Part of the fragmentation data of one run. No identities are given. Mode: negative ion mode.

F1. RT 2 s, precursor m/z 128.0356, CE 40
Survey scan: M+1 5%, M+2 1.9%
127.897 = 2%
128.010 = 6%
128.036 = 100%
128.072 = 3%

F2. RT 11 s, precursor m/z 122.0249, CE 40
61.988 = 100%
66.924 = 4%
122.025 = 15%

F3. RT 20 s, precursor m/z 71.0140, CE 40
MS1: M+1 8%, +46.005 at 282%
63.830 = 7%
71.014 = 100%

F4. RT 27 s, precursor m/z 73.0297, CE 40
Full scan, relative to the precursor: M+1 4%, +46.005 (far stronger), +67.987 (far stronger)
71.514 = 2%
73.030 = 100%

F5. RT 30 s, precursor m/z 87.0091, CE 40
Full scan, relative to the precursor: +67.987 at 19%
52.121 = 33%
71.935 = 33%
87.009 = 100%

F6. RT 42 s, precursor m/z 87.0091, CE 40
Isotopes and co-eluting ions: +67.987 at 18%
56.515 = 31%
69.356 = 30%
71.693 = 31%
87.009 = 100%

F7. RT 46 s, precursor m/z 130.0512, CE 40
88.041 = 100%

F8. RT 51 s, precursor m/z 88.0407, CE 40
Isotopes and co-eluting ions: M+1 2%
51.400 = 1%
54.649 = 1%
76.445 = 1%
88.041 = 100%

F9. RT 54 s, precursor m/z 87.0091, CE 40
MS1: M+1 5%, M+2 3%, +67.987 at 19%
51.645 = 18%
54.010 = 17%
67.347 = 21%
69.455 = 23%
70.659 = 25%
72.095 = 24%
87.009 = 100%

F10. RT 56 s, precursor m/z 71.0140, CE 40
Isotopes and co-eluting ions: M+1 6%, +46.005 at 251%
60.903 = 6%
71.014 = 100%

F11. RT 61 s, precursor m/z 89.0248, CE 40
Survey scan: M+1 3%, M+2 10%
52.135 = 2%
89.025 = 100%

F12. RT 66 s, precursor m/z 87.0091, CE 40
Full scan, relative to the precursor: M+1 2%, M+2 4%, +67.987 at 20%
61.707 = 40%
63.524 = 40%
63.697 = 35%
68.515 = 32%
75.713 = 43%
81.841 = 38%
83.281 = 35%
87.009 = 100%

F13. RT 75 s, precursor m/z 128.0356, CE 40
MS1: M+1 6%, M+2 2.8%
82.030 = 2%
128.036 = 100%

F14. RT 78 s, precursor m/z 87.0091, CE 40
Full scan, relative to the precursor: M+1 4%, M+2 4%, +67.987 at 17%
58.573 = 23%
61.768 = 21%
62.301 = 21%
67.634 = 22%
70.067 = 21%
70.673 = 22%
74.416 = 21%
87.009 = 100%

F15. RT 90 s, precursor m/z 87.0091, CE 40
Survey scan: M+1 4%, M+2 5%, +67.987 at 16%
52.748 = 20%
53.960 = 22%
54.469 = 21%
54.575 = 23%
62.109 = 27%
68.133 = 24%
79.313 = 28%
87.009 = 100%

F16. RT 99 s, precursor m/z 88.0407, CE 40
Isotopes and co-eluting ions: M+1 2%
55.243 = 1%
88.041 = 100%

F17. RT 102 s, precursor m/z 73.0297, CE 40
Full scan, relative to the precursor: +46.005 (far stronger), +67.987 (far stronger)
65.011 = 100%

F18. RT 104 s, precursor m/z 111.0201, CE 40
81.874 = 8%
111.020 = 100%

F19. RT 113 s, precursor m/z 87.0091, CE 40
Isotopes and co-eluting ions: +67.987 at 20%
60.093 = 17%
69.881 = 20%
87.009 = 100%

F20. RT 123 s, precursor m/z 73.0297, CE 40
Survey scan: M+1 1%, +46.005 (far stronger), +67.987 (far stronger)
50.127 = 2%
73.030 = 100%

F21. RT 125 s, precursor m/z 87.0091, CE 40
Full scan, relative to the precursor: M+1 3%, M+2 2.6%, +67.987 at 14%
71.948 = 19%
87.009 = 100%

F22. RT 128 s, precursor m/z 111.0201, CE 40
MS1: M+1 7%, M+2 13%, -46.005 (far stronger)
83.015 = 10%
111.020 = 100%

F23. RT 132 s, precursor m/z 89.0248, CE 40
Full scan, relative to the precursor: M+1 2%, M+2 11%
71.014 = 3%
89.025 = 100%

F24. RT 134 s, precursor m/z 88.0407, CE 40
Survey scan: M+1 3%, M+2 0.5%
51.372 = 1%
52.616 = 1%
52.871 = 1%
63.201 = 1%
71.050 = 1%
88.041 = 100%

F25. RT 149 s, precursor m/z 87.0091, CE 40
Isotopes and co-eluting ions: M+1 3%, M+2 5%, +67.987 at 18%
59.700 = 18%
63.801 = 17%
87.009 = 100%

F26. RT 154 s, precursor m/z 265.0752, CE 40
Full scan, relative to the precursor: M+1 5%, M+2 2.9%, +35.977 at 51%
59.014 = 100%
61.018 = 3%
87.045 = 5%

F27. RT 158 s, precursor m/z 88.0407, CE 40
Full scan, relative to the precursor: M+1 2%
52.080 = 1%
57.789 = 1%
61.948 = 1%
88.041 = 100%

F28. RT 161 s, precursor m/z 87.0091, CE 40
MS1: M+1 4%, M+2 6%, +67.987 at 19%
53.371 = 20%
87.009 = 100%

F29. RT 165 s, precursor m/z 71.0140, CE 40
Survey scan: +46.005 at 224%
69.024 = 8%
71.014 = 100%

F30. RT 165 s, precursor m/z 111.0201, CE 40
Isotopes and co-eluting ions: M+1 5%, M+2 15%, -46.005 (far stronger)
58.975 = 6%
75.961 = 8%
111.020 = 100%

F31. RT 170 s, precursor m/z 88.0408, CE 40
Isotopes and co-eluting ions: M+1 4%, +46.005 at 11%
56.544 = 1%
76.932 = 1%
84.233 = 1%
88.041 = 100%

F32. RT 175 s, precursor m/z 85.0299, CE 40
53.368 = 96%
62.332 = 98%
69.228 = 86%
77.273 = 100%

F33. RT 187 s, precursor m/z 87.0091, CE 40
81.057 = 17%
87.009 = 100%

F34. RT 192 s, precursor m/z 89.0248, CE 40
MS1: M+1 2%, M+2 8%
74.994 = 100%

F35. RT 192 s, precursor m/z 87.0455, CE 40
80.617 = 100%

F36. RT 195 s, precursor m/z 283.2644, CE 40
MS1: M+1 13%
265.254 = 1%
283.265 = 100%

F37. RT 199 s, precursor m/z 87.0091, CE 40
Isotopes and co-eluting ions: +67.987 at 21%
56.262 = 25%
59.449 = 21%
61.625 = 26%
61.640 = 28%
87.009 = 100%

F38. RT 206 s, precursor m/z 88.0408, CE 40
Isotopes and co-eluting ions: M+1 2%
71.014 = 1%
88.041 = 100%

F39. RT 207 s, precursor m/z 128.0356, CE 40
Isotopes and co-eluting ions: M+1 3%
82.030 = 1%
128.036 = 100%

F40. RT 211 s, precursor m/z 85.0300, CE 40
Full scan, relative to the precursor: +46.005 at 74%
71.593 = 100%

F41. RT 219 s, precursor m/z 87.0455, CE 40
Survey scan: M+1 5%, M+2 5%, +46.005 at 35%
57.206 = 2%
64.315 = 2%
87.046 = 100%

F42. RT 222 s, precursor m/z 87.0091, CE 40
74.734 = 36%
79.581 = 39%
87.009 = 100%

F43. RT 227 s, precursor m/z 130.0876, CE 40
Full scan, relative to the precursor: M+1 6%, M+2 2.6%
59.039 = 2%
130.088 = 100%

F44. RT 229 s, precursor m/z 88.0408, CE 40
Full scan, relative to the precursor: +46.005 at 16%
55.047 = 1%
88.041 = 100%

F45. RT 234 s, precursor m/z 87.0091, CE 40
56.654 = 18%
59.166 = 21%
63.689 = 20%
65.575 = 22%
66.332 = 20%
87.009 = 100%

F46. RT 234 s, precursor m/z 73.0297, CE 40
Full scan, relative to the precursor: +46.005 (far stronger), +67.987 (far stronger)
50.216 = 100%

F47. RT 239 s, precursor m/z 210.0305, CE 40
61.988 = 100%

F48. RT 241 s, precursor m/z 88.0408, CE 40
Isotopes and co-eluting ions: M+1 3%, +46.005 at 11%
54.128 = 1%
88.041 = 100%

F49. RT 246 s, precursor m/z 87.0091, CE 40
78.375 = 15%
87.009 = 100%

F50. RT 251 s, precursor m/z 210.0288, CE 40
61.988 = 100%

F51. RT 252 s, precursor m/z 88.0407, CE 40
67.218 = 1%
88.041 = 100%

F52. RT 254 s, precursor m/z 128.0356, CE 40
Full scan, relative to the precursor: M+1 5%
82.030 = 2%
128.036 = 100%

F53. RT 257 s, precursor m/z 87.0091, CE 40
66.209 = 15%
82.461 = 18%
87.009 = 100%

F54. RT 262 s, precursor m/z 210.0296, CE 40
61.988 = 100%

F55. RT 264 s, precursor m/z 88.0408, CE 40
88.041 = 100%

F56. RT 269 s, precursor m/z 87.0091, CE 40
51.467 = 14%
54.647 = 16%
57.444 = 16%
60.596 = 16%
63.740 = 14%
67.467 = 16%
70.586 = 16%
71.360 = 18%
75.354 = 15%
78.575 = 17%
87.009 = 100%

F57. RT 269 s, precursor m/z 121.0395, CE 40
59.374 = 100%
59.544 = 85%
60.161 = 76%
62.666 = 82%
67.170 = 82%
78.345 = 92%
85.695 = 92%
86.650 = 99%
98.893 = 82%
108.876 = 100%
115.662 = 99%

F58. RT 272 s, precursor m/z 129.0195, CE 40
84.944 = 100%

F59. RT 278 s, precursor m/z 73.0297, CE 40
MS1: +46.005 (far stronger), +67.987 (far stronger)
59.725 = 3%
73.030 = 100%

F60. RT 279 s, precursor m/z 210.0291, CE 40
61.988 = 100%

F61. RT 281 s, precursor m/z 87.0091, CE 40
52.882 = 14%
78.379 = 12%
87.009 = 100%

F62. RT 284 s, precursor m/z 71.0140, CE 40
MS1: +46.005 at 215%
53.734 = 5%
71.014 = 100%

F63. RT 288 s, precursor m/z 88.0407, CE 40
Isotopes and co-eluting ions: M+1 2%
67.005 = 1%
88.041 = 100%

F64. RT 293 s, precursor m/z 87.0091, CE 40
53.371 = 17%
60.610 = 22%
69.450 = 23%
70.363 = 19%
80.410 = 20%
87.009 = 100%

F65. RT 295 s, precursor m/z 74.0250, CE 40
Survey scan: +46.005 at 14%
68.288 = 4%
74.025 = 100%

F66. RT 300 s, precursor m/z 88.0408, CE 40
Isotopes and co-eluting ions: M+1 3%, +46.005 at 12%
57.143 = 1%
88.041 = 100%

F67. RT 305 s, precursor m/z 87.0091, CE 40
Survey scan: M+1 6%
52.651 = 20%
59.659 = 20%
64.022 = 26%
67.492 = 22%
87.009 = 100%

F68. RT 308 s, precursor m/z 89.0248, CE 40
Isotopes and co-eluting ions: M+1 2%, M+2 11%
71.014 = 2%
89.025 = 100%

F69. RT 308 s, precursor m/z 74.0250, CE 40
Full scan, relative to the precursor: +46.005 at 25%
54.436 = 4%
74.025 = 100%

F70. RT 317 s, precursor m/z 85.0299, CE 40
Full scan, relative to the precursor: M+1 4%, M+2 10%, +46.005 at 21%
71.027 = 100%

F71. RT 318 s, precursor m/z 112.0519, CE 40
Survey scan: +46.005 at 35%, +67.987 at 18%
68.996 = 14%
112.052 = 100%

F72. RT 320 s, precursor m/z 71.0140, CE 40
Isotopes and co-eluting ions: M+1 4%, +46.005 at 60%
71.014 = 100%

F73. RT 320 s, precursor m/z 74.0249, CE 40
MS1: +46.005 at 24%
54.420 = 4%
62.554 = 4%
74.025 = 100%

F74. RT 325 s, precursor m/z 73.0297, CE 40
72.993 = 65%
73.030 = 100%

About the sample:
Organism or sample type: Mus musculus
Acquired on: Thermo Q Exactive Plus Orbitrap
Preparation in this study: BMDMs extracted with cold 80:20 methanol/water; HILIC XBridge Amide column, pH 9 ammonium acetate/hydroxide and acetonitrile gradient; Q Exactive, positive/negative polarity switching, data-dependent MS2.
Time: 16 hours
Dose: 20 ng/mL
Treatment: IL-4
Genotype: wild type
Material: bone marrow-derived macrophages
Dataset: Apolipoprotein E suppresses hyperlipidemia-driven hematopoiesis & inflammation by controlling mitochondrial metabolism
